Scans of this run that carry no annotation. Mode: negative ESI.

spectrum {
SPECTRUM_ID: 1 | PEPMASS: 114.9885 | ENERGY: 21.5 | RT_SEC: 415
peak,MZ,intensity
1,68.9943,8
2,97.9299,9
3,99.9243,100
}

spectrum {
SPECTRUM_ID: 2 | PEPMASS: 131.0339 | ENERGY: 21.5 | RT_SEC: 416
peak,MZ,intensity
1,85.0646,5
2,87.0436,20
3,98.9379,6
4,99.9244,30
5,113.9249,100
6,131.0337,7
}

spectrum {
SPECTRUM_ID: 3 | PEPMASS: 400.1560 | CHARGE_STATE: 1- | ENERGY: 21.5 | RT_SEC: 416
peak,MZ,intensity
1,69.9627,4
2,99.9243,62
3,100.9321,14
4,115.9194,46
5,118.9230,15
6,144.9224,37
7,150.0200,3
8,281.7856,4
9,355.1583,100
10,356.6813,4
11,400.1501,6
}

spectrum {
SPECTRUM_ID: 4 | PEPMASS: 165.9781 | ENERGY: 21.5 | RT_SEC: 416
peak,MZ,intensity
1,134.0053,1
2,141.1336,1
3,151.9447,1
4,165.9781,100
}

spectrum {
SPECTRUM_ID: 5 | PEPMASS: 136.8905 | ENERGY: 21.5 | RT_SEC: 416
peak,MZ,intensity
1,82.0123,1
2,93.0331,16
3,136.8905,100
}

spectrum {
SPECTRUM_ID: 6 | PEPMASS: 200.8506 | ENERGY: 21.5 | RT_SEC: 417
peak,MZ,intensity
1,99.9243,100
}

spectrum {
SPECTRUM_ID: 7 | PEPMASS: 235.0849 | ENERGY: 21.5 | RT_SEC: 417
peak,MZ,intensity
1,53.9076,26
2,90.9323,45
3,103.9188,55
4,106.9266,36
5,109.1188,34
6,134.8930,32
7,145.0159,100
8,146.9588,63
9,199.8503,75
}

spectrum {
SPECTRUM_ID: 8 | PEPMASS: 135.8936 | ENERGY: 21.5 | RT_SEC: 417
peak,MZ,intensity
1,54.4427,5
2,70.7363,25
3,70.7402,9
4,73.6809,4
5,74.7589,5
6,86.5729,4
7,100.0061,4
8,105.6123,4
9,135.8935,100
}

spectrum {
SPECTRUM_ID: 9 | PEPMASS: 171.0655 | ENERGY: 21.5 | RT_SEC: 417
peak,MZ,intensity
1,127.0752,100
2,127.1118,27
3,152.0343,11
4,171.0651,41
}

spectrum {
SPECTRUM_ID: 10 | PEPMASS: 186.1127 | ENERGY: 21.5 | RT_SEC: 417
peak,MZ,intensity
1,69.9682,4
2,71.0744,14
3,71.0791,8
4,71.0822,7
5,125.0959,56
6,141.9043,5
7,142.8969,10
8,158.8921,16
9,186.1126,100
}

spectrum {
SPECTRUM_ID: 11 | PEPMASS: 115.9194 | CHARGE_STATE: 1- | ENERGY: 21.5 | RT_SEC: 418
peak,MZ,intensity
1,69.4757,5
2,99.9243,12
3,115.9194,100
}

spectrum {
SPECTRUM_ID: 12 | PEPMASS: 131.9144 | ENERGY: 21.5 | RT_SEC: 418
peak,MZ,intensity
1,99.9242,6
2,100.9321,7
3,115.9193,100
}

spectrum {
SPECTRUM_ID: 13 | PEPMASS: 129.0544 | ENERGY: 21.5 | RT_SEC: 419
peak,MZ,intensity
1,59.9095,16
2,84.9373,23
3,84.9834,25
4,85.0279,51
5,99.9242,100
6,129.0542,22
}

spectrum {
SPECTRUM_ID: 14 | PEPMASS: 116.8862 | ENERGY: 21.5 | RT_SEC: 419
peak,MZ,intensity
1,99.9244,100
2,100.9244,18
3,116.8848,7
}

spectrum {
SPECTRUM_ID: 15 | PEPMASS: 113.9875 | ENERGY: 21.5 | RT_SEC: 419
peak,MZ,intensity
1,68.9942,100
2,69.9976,83
3,70.9315,10
4,97.9299,56
5,113.9875,17
}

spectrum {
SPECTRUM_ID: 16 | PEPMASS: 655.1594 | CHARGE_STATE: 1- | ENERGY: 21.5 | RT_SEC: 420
peak,MZ,intensity
1,74.9895,6
2,91.0207,100
3,108.9750,5
4,165.0400,84
5,223.0281,16
6,239.0589,18
7,297.0473,17
8,651.4688,6
}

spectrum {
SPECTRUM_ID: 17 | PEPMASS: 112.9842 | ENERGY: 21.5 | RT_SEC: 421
peak,MZ,intensity
1,68.9942,100
2,112.9842,9
}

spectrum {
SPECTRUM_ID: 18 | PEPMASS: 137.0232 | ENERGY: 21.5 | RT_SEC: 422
peak,MZ,intensity
1,93.0331,90
2,108.0201,9
3,137.0231,100
}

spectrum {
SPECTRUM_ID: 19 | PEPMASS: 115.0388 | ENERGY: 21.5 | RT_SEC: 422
peak,MZ,intensity
1,68.9942,8
2,97.9300,8
3,99.9243,100
}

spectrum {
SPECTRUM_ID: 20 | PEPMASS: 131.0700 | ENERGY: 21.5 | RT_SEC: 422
peak,MZ,intensity
1,62.9046,3
2,69.0328,2
3,71.0712,4
4,71.0758,10
5,71.0794,6
6,71.0826,3
7,85.0642,7
8,87.0437,23
9,98.9375,5
10,99.9244,31
11,113.9249,100
12,131.0701,12
}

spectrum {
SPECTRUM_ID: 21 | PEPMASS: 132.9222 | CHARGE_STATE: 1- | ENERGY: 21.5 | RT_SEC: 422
peak,MZ,intensity
1,71.0713,2
2,100.9322,10
3,115.9194,100
4,116.9195,4
5,132.9221,18
}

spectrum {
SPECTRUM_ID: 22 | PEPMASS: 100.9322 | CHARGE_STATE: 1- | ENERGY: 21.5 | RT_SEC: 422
peak,MZ,intensity
1,99.9243,25
2,100.8964,1
3,100.9024,1
4,100.9247,20
5,100.9321,100
6,100.9651,1
}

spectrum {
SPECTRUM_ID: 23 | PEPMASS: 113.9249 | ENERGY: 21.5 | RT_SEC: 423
peak,MZ,intensity
1,55.0643,1
2,68.9942,26
3,69.9976,20
4,97.9299,12
5,103.1050,1
6,113.9249,100
}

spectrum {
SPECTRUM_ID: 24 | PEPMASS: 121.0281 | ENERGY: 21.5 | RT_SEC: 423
peak,MZ,intensity
1,94.0283,6
2,121.0282,100
}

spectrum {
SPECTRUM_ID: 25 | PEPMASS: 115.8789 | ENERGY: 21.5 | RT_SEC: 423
peak,MZ,intensity
1,99.9243,100
2,115.8780,6
}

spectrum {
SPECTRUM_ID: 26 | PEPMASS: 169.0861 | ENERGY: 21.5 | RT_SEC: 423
peak,MZ,intensity
1,69.9556,30
2,69.9598,35
3,97.0645,8
4,125.0595,15
5,125.0958,100
6,139.9132,7
7,169.0863,46
}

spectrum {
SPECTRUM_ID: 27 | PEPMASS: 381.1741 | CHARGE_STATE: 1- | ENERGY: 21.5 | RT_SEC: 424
peak,MZ,intensity
1,99.9244,1
2,115.9192,1
3,116.9272,8
4,337.1826,1
5,369.1737,1
6,381.1739,100
}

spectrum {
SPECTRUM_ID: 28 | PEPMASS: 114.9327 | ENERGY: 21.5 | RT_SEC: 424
peak,MZ,intensity
1,68.9943,10
2,97.9298,10
3,99.9243,90
4,114.9328,100
}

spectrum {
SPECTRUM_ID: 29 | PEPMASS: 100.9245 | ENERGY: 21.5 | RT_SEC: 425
peak,MZ,intensity
1,99.9243,26
2,100.9020,1
3,100.9247,22
4,100.9321,100
5,100.9662,1
}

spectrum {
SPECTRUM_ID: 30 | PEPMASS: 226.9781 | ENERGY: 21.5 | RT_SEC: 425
peak,MZ,intensity
1,68.9943,6
2,69.0015,39
3,69.0058,13
4,112.9843,100
5,115.9196,3
6,135.8225,2
7,158.9749,5
8,165.1420,2
9,208.1802,3
10,209.1173,5
}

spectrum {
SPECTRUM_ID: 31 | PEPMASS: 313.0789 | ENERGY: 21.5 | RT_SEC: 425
peak,MZ,intensity
1,58.9762,6
2,75.0072,64
3,88.1220,6
4,91.0206,100
5,115.9688,5
6,144.9227,7
7,255.2326,14
8,297.0486,7
9,311.3047,6
}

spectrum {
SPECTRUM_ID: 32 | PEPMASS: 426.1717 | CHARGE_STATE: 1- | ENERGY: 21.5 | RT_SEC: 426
peak,MZ,intensity
1,99.9243,64
2,100.9321,18
3,115.9193,37
4,116.9276,4
5,144.9223,44
6,381.1739,100
}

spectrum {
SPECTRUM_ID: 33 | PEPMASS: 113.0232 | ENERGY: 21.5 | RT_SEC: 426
peak,MZ,intensity
1,68.9942,100
}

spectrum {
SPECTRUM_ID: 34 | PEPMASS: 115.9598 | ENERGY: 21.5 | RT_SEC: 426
peak,MZ,intensity
1,99.9243,100
2,115.9618,5
}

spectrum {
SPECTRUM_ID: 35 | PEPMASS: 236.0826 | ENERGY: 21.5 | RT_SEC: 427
peak,MZ,intensity
1,71.0760,56
2,71.0802,32
3,71.0833,18
4,87.9235,19
5,91.9297,28
6,103.9188,62
7,136.8248,13
8,145.9298,29
9,146.9379,19
10,155.0361,13
11,174.0091,35
12,176.0244,100
13,178.0401,93
14,190.9279,24
15,191.0912,14
16,236.0844,19
}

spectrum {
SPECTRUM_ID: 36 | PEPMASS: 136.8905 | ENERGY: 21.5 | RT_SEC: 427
peak,MZ,intensity
1,68.9482,6
2,68.9524,27
3,90.0580,1
4,93.0331,14
5,99.9245,2
6,136.8905,100
}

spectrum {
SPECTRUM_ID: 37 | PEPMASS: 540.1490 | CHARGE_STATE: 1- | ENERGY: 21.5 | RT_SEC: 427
peak,MZ,intensity
1,59.0534,4
2,74.9814,4
3,99.9244,100
4,144.9819,4
5,156.9597,5
6,158.9742,16
7,199.8505,71
8,200.8583,98
9,238.8758,4
10,258.9003,7
11,381.1744,48
12,454.2584,6
13,481.1025,10
14,506.4886,5
}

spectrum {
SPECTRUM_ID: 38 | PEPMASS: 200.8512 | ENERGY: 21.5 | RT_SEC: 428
peak,MZ,intensity
1,99.9243,100
}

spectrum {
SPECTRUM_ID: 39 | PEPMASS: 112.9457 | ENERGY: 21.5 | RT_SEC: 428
peak,MZ,intensity
1,68.9942,100
}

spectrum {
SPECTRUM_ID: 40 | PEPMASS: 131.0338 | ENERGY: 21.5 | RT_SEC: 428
peak,MZ,intensity
1,52.9905,3
2,63.9872,3
3,71.0261,3
4,77.9317,3
5,85.0643,5
6,87.0437,17
7,98.9376,5
8,99.9242,27
9,110.1422,3
10,113.9249,100
11,131.0338,9
}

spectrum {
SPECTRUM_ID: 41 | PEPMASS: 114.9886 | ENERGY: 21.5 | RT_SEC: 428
peak,MZ,intensity
1,68.9943,9
2,71.0759,3
3,97.9300,10
4,99.9243,100
}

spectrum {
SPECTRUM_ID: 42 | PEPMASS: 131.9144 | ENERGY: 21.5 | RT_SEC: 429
peak,MZ,intensity
1,99.9242,6
2,100.9321,8
3,115.9194,100
}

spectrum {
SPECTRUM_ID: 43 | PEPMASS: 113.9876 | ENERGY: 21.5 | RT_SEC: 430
peak,MZ,intensity
1,68.9943,100
2,69.9976,82
3,97.9299,57
4,113.9876,17
}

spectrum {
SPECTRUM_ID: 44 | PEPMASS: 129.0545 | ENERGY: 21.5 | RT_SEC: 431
peak,MZ,intensity
1,84.9374,26
2,84.9836,35
3,85.0278,52
4,99.9242,100
5,129.0542,49
}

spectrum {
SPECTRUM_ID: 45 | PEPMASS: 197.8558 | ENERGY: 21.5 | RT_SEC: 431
peak,MZ,intensity
1,97.9299,2
2,99.9244,2
3,197.8559,100
}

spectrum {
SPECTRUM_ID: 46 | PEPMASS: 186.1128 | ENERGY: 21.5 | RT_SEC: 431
peak,MZ,intensity
1,70.9309,23
2,70.9340,7
3,125.0959,66
4,142.0939,6
5,142.8970,10
6,158.8920,12
7,178.0226,4
8,186.1126,100
}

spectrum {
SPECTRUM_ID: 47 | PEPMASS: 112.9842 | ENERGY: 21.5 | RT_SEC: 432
peak,MZ,intensity
1,68.9943,100
2,112.9843,9
}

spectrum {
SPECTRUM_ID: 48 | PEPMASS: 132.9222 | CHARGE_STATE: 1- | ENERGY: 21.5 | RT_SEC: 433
peak,MZ,intensity
1,100.9322,10
2,115.9194,100
3,116.9195,3
4,132.9222,21
}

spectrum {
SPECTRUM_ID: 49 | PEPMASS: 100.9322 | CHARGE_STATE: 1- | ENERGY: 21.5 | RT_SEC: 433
peak,MZ,intensity
1,99.9244,25
2,100.9247,22
3,100.9322,100
4,100.9639,1
}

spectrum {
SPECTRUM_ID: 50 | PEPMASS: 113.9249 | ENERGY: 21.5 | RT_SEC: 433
peak,MZ,intensity
1,68.9942,16
2,69.9976,12
3,97.9299,11
4,113.9249,100
}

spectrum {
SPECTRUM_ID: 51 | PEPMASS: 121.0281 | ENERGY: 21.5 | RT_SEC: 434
peak,MZ,intensity
1,70.8971,10
2,70.9013,8
3,94.0282,3
4,121.0282,100
}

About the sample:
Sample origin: Solanum lycopersicum
Mass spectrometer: Thermo Q Exactive Plus Orbitrap
Strain: Moneymaker
Method: C30 reversed phase, negative mode
Material: roots
Extract: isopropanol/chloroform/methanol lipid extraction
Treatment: hypoxia (48 h waterlogging)
Title: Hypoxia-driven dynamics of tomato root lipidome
